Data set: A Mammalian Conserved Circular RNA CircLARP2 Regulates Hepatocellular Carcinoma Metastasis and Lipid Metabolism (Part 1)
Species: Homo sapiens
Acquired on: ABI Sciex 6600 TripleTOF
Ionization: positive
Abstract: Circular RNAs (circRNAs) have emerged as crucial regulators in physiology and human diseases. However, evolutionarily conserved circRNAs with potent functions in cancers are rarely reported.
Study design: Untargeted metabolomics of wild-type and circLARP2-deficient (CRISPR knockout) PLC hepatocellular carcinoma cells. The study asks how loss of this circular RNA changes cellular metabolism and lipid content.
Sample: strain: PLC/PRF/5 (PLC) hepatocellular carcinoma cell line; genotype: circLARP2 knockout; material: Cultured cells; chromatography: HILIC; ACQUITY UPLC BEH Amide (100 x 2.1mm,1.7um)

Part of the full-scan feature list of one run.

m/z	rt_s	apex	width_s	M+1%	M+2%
220.078	472	2.6e3	6	-	-
374.153	472	2.6e3	6	-	-
466.100	472	2.5e3	5	-	-
522.069	472	2.3e3	5	-	-
628.916	472	2.3e3	4	-	-
338.036	472	2.1e3	6	-	-
355.070	473	6.9e3	5	19	-
291.129	473	6.2e3	6	16	-
231.061	473	5.4e3	4	-	-
541.045	473	3.5e3	3	-	-
746.208	473	3.3e3	4	-	-
759.342	473	2.8e3	3	-	-
690.239	473	2.4e3	8	-	-
366.137	473	2.2e3	8	-	-
262.049	474	1.2e4	17	-	-
353.014	474	5.8e3	9	-	-
273.035	474	4.8e3	7	-	-
361.042	474	2.2e3	7	-	-
259.111	474	2.2e3	15	-	-
320.108	474	8.0e3	5	-	-
1053.575	474	2.9e3	7	65	-
718.959	474	2.5e3	5	-	-
696.983	475	7.1e3	6	-	-
360.137	475	2.9e3	16	-	-
274.014	476	5.8e3	13	-	-
324.055	476	5.6e3	9	-	-
296.115	476	4.1e3	36	-	-
830.988	476	2.5e3	7	-	-
426.989	477	1.9e4	9	-	-
247.093	477	1.7e4	10	13	-
444.029	477	5.8e3	3	-	-
391.142	477	5.5e3	4	-	-
809.004	477	4.4e3	6	-	-
307.030	477	3.9e3	10	-	-
200.066	477	3.8e3	12	-	-
350.117	477	3.7e3	4	-	-
869.202	477	3.6e3	8	-	-
364.061	477	3.1e3	10	-	-
407.009	477	3.0e3	10	-	-
442.961	477	2.4e3	8	-	-
224.078	477	2.2e3	9	-	-
606.079	477	2.1e3	3	-	-
235.633	477	6.0e3	6	30	-
248.033	477	4.8e3	16	-	-
192.032	477	3.3e3	18	-	-
262.128	477	3.1e3	12	-	-
413.251	477	2.7e3	9	49	-
689.203	477	2.5e3	5	-	-
246.096	477	2.2e3	15	-	-
377.121	478	4.7e3	9	-	-
327.068	478	3.9e3	7	-	-
1151.532	478	3.8e3	3	-	-
1151.859	478	2.9e3	3	-	-
470.259	478	2.6e3	6	-	-
391.054	479	1.1e4	5	14	-
863.897	479	5.9e3	5	-	-
863.756	479	4.3e3	4	-	-
439.119	479	4.3e3	12	-	-
869.055	479	4.2e3	6	-	-
868.919	479	3.9e3	12	-	-
1007.211	479	3.3e3	4	141	-
863.325	479	2.9e3	3	-	-
448.970	479	2.3e3	8	-	-
302.065	479	2.3e3	7	-	-
502.985	479	2.1e3	8	-	-
249.053	480	1.4e4	14	-	-
186.053	480	7.1e3	11	-	-
863.468	480	6.4e3	4	-	-
241.031	480	4.2e3	11	-	-
303.046	480	4.1e3	8	-	-
337.089	480	3.6e3	14	-	-
176.038	480	3.2e3	9	-	-
864.040	480	2.9e3	5	-	-
225.014	480	2.9e3	6	-	-
146.026	480	2.8e3	30	-	-
1007.044	480	2.7e3	5	185	-
134.025	480	2.2e3	32	-	-
391.179	480	2.1e3	4	-	-
352.116	481	1.4e4	10	-	-
261.035	481	4.6e3	12	-	-
123.056	481	3.8e3	7	-	-
676.050	481	3.8e3	9	-	-
676.163	481	3.4e3	10	-	-
614.156	481	3.3e3	4	-	-
280.137	481	2.9e3	25	-	-
127.038	481	2.9e3	6	-	-
615.152	481	2.1e3	3	-	-
196.071	481	6.9e3	10	-	-
859.730	481	5.3e3	3	158	-
635.592	481	3.7e3	3	-	-
760.433	481	3.3e3	12	-	-
363.104	481	2.9e3	16	-	-
934.364	481	2.4e3	4	-	-
598.065	482	1.6e4	3	16	-
603.018	482	1.4e4	3	19	-
581.038	482	8.7e3	3	-	-
556.134	482	6.2e3	5	33	-
442.742	482	5.8e3	6	-	-
171.060	482	5.1e3	14	-	-
243.072	482	5.1e3	10	-	-
